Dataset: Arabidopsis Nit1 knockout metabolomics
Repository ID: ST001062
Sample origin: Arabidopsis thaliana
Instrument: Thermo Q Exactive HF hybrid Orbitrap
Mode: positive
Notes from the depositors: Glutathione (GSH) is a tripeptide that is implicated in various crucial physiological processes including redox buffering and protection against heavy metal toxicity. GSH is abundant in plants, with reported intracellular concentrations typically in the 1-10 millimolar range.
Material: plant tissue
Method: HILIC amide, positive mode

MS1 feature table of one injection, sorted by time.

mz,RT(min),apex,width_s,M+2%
89.0598,1.16,1.6e6,1,-
184.1334,1.16,1.4e6,2,-
158.1177,1.16,1.4e6,3,-
505.3899,1.16,1.0e6,2,-
215.1255,1.17,7.3e6,3,-
231.0996,1.17,7.2e6,3,8
138.1126,1.17,6.0e6,1,2
238.2015,1.17,2.2e6,2,-
116.0707,1.17,2.0e6,2,-
117.0370,1.17,1.7e6,2,-
216.1959,1.17,1.5e6,2,-
177.0945,1.17,1.1e6,3,-
96.0808,1.18,2.8e6,3,-
97.0761,1.18,1.3e6,3,-
146.9804,1.18,1.1e6,7,-
527.4032,1.18,1.1e6,3,-
124.0394,1.18,1.1e6,2,-
165.1124,1.18,9.4e5,2,-
205.1371,1.19,4.9e6,2,-
198.0351,1.19,3.9e6,2,-
195.1241,1.19,3.8e6,2,-
161.0788,1.19,3.4e6,2,-
118.0652,1.19,2.0e6,10,-
182.0612,1.19,1.8e6,2,-
115.0577,1.19,1.7e6,2,-
154.1228,1.19,1.5e6,2,-
177.1056,1.19,1.5e6,2,-
130.0864,1.19,1.2e6,3,-
143.0526,1.19,1.2e6,2,-
161.0760,1.19,1.1e6,2,-
181.0262,1.19,1.1e6,2,-
88.0758,1.20,5.5e6,3,-
126.0915,1.20,3.8e6,2,-
144.9823,1.20,2.7e6,7,-
549.4164,1.20,1.2e6,2,-
416.0657,1.20,5.8e6,2,-
179.0737,1.20,5.5e6,2,-
101.0422,1.20,4.5e6,2,-
87.0262,1.20,3.2e6,2,-
147.0473,1.20,1.9e6,2,-
